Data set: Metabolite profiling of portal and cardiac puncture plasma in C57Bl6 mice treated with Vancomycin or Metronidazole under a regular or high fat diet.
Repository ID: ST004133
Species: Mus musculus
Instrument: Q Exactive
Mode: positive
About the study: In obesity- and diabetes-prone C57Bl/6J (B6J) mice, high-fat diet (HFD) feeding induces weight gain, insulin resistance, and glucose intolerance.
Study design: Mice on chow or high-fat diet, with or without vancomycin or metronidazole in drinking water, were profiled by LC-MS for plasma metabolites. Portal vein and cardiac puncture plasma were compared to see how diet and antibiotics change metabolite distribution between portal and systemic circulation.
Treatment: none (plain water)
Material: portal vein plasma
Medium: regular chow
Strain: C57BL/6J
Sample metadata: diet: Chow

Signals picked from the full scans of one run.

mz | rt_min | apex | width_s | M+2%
223.987 | 2.40 | 3.5e5 | 59 | -
217.055 | 2.41 | 1.5e6 | 9 | -
172.132 | 2.41 | 1.1e6 | 6 | -
357.276 | 2.41 | 4.6e5 | 4 | -
286.210 | 2.41 | 2.4e5 | 20 | -
171.148 | 2.42 | 1.1e6 | 8 | -
184.132 | 2.42 | 4.0e5 | 7 | -
288.215 | 2.44 | 7.0e5 | 6 | -
202.143 | 2.44 | 4.3e5 | 13 | -
137.070 | 2.44 | 1.9e5 | 6 | -
150.057 | 2.46 | 2.4e5 | 7 | -
682.121 | 2.46 | 3.5e5 | 9 | -
683.127 | 2.46 | 3.0e5 | 7 | -
356.264 | 2.46 | 1.9e5 | 11 | -
373.271 | 2.47 | 2.3e6 | 10 | -
391.281 | 2.48 | 2.7e6 | 9 | -
427.322 | 2.48 | 1.2e6 | 8 | -
431.274 | 2.48 | 3.6e5 | 7 | -
355.260 | 2.49 | 6.7e5 | 10 | -
132.101 | 2.50 | 1.8e6 | 15 | -
216.194 | 2.50 | 1.7e6 | 6 | -
332.252 | 2.50 | 3.8e5 | 18 | -
170.117 | 2.51 | 8.2e5 | 11 | -
269.184 | 2.51 | 3.0e5 | 22 | -
274.199 | 2.52 | 6.3e5 | 8 | -
258.058 | 2.52 | 1.7e6 | 8 | 5
412.303 | 2.53 | 3.0e5 | 9 | -
146.059 | 2.53 | 2.0e5 | 8 | -
251.183 | 2.54 | 2.1e5 | 15 | -
86.096 | 2.57 | 3.8e5 | 19 | -
188.127 | 2.57 | 4.5e5 | 13 | -
157.035 | 2.58 | 1.9e5 | 14 | -
171.075 | 2.58 | 1.1e6 | 15 | -
114.029 | 2.58 | 3.4e5 | 14 | -
260.184 | 2.59 | 1.9e5 | 12 | -
128.106 | 2.61 | 2.4e5 | 31 | -
156.101 | 2.61 | 8.5e5 | 19 | -
338.047 | 2.61 | 5.0e5 | 54 | -
177.090 | 2.62 | 8.4e5 | 8 | -
247.053 | 2.62 | 5.1e5 | 10 | -
295.046 | 2.62 | 2.3e5 | 19 | -
172.071 | 2.63 | 2.7e5 | 11 | -
340.045 | 2.64 | 3.9e5 | 53 | -
140.012 | 2.64 | 2.0e5 | 16 | -
141.040 | 2.65 | 1.9e5 | 21 | -
223.025 | 2.66 | 5.2e5 | 17 | -
165.075 | 2.66 | 3.8e5 | 15 | -
121.028 | 2.66 | 2.0e5 | 13 | -
184.046 | 2.66 | 1.9e5 | 22 | -
193.142 | 2.66 | 7.3e5 | 14 | -
299.147 | 2.66 | 5.5e5 | 17 | -
135.080 | 2.67 | 5.1e5 | 16 | -
228.158 | 2.67 | 2.2e5 | 14 | -
151.005 | 2.70 | 7.4e5 | 15 | -
174.050 | 2.74 | 1.0e6 | 2 | -
147.043 | 2.75 | 5.1e5 | 14 | -
135.101 | 2.75 | 3.8e5 | 82 | -
260.076 | 2.75 | 2.0e5 | 14 | -
200.127 | 2.75 | 1.8e5 | 16 | -
222.074 | 2.75 | 3.0e5 | 13 | -
259.187 | 2.78 | 3.3e5 | 11 | -
76.039 | 2.79 | 2.5e5 | 17 | -
234.086 | 2.80 | 6.7e5 | 17 | -
250.986 | 2.80 | 3.1e5 | 43 | -
717.055 | 2.80 | 2.4e5 | 54 | -
128.053 | 2.80 | 2.8e5 | 18 | -
174.112 | 2.81 | 9.1e5 | 14 | -
74.060 | 2.81 | 4.0e5 | 11 | -
273.096 | 2.82 | 2.6e5 | 15 | -
278.148 | 2.83 | 2.9e5 | 11 | -
166.052 | 2.83 | 2.4e5 | 13 | -
709.066 | 2.83 | 2.3e5 | 55 | -
247.106 | 2.83 | 2.8e6 | 14 | -
174.050 | 2.83 | 2.4e6 | 10 | -
181.052 | 2.83 | 1.4e6 | 18 | -
130.064 | 2.83 | 6.6e5 | 12 | -
294.139 | 2.83 | 5.9e5 | 16 | -
715.058 | 2.83 | 4.1e5 | 54 | -
249.081 | 2.83 | 3.8e5 | 18 | -
186.111 | 2.83 | 3.3e5 | 13 | -
336.050 | 2.83 | 2.6e5 | 54 | -
499.054 | 2.83 | 2.1e5 | 54 | -
201.101 | 2.83 | 2.0e5 | 13 | -
292.163 | 2.83 | 1.8e5 | 13 | -
243.096 | 2.84 | 4.7e5 | 20 | -
224.090 | 2.84 | 3.7e5 | 12 | -
237.168 | 2.84 | 2.3e5 | 19 | -
448.048 | 2.84 | 2.0e5 | 52 | -
172.096 | 2.88 | 4.7e5 | 12 | -
174.050 | 2.91 | 2.1e6 | 4 | -
160.096 | 2.91 | 8.9e5 | 14 | -
444.054 | 2.91 | 2.9e5 | 54 | -
83.049 | 2.92 | 2.7e5 | 13 | -
158.080 | 2.93 | 1.2e6 | 12 | -
713.060 | 2.93 | 5.2e5 | 54 | -
267.096 | 2.93 | 4.4e5 | 17 | -
165.111 | 2.93 | 2.8e5 | 16 | -
337.173 | 2.93 | 2.4e5 | 19 | -
114.037 | 2.94 | 6.4e5 | 1 | -
285.045 | 2.94 | 1.8e5 | 55 | -
